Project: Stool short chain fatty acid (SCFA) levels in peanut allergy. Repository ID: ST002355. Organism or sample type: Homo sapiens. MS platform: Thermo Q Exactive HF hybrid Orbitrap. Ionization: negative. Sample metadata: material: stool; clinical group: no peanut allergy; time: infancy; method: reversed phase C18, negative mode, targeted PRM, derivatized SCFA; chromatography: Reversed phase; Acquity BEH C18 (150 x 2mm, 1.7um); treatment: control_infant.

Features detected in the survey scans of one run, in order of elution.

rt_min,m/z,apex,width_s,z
8.03,170.9865,2.2e4,2,-
8.03,325.8626,1.5e4,14,-
8.03,180.8120,1.4e4,2,-
8.04,305.0338,2.4e4,2,-
8.04,307.0318,2.2e4,3,-
8.04,254.9900,2.1e4,3,-
8.04,331.0226,2.0e4,4,-
8.04,403.1132,2.0e4,4,-
8.04,289.1002,1.9e4,2,-
8.04,223.0005,1.6e4,2,-
8.04,358.9955,1.4e4,4,-
8.05,334.0254,2.3e4,3,-
8.05,302.9913,2.1e4,4,-
8.05,285.0170,1.9e4,4,-
8.05,199.0021,1.8e4,12,-
8.05,320.9977,1.6e4,2,-
8.05,467.1256,1.5e4,2,-
8.05,152.0457,1.2e4,2,-
8.05,186.9984,1.1e4,7,-
8.05,218.9886,2.2e4,4,-
8.05,400.0145,2.0e4,3,-
8.05,219.9503,1.7e4,5,-
8.05,427.9888,1.6e4,2,-
8.05,263.1562,1.5e4,2,-
8.05,300.9918,1.5e4,5,-
8.05,159.9811,1.3e4,6,-
8.05,178.2437,1.3e4,3,-
8.06,214.9947,2.5e4,32,-
8.06,204.9891,2.5e4,5,-
8.06,173.0225,2.1e4,9,-
8.06,339.0880,2.1e4,3,-
8.06,361.9985,1.7e4,2,-
8.06,449.1349,1.6e4,3,-
8.06,485.1162,1.5e4,3,-
8.06,198.9224,1.3e4,3,-
8.06,174.9143,1.2e4,15,-
8.06,324.9989,2.6e4,3,-
8.06,490.1997,2.4e4,3,-
8.06,335.0338,2.3e4,6,-
8.06,170.9861,1.5e4,3,-
8.06,331.0028,1.4e4,9,-
8.06,385.1227,1.4e4,2,-
8.06,235.9906,2.2e4,3,-
8.06,350.8588,1.7e4,10,-
8.07,229.0103,2.6e4,31,-
8.07,182.9210,1.7e4,5,-
8.07,212.9977,1.4e4,4,-
8.07,156.8941,1.2e4,4,-
8.08,288.9919,2.5e4,6,-
8.08,320.8912,1.4e4,5,-
8.08,207.0048,1.5e4,1,-
8.08,233.0041,1.4e4,2,-
8.08,153.9325,1.3e4,5,-
8.08,194.0567,1.2e4,2,-
8.08,180.8122,1.1e4,3,-
8.08,185.0226,1.1e4,2,-
8.09,171.8304,1.9e4,3,-
8.09,223.9023,1.6e4,4,-
8.09,189.8885,1.1e4,2,-
8.09,233.0243,7.7e3,2,-
8.09,294.9536,1.4e4,5,-
8.09,262.8513,1.2e4,3,-
8.09,265.0307,1.1e4,3,-
8.09,162.9983,1.1e4,5,-
8.09,176.9515,7.3e3,3,-
8.09,194.9054,7.2e3,2,-
8.09,151.0392,7.2e3,3,-
8.09,265.8901,1.3e4,4,-
8.09,361.8728,1.3e4,6,-
8.09,172.8298,7.3e3,2,-
8.10,307.8910,8.5e3,3,-
8.10,175.0181,8.1e3,3,-
8.10,248.9794,7.9e3,3,-
8.10,236.0016,5.7e3,2,-
8.10,267.8483,1.6e4,4,-
8.10,329.8390,1.5e4,4,-
8.10,199.8047,1.2e4,5,-
8.10,304.9140,1.2e4,4,-
8.10,469.2813,1.2e4,3,-
8.10,168.8356,9.5e3,2,-
8.10,331.9526,7.9e3,1,-
8.10,212.0032,7.2e3,2,-
8.11,241.8919,1.6e4,6,-
8.11,293.8851,1.3e4,5,-
8.11,173.8284,1.3e4,3,-
8.11,445.0324,7.0e3,2,-
8.11,362.9415,6.8e3,3,-
8.11,264.9944,6.1e3,1,-
8.11,265.8512,2.1e4,4,-
8.11,420.8418,2.0e4,5,-
8.11,202.9862,1.6e4,3,-
8.11,283.9473,8.5e3,2,-
8.11,311.0165,8.1e3,2,-
8.11,193.9263,6.7e3,2,-
8.11,299.0269,6.5e3,1,-
8.11,307.8752,5.5e3,2,-
8.12,170.8326,1.4e4,5,-
8.12,170.9868,1.3e4,4,-
8.12,427.0416,7.8e3,2,-
8.12,275.9063,5.9e3,1,-
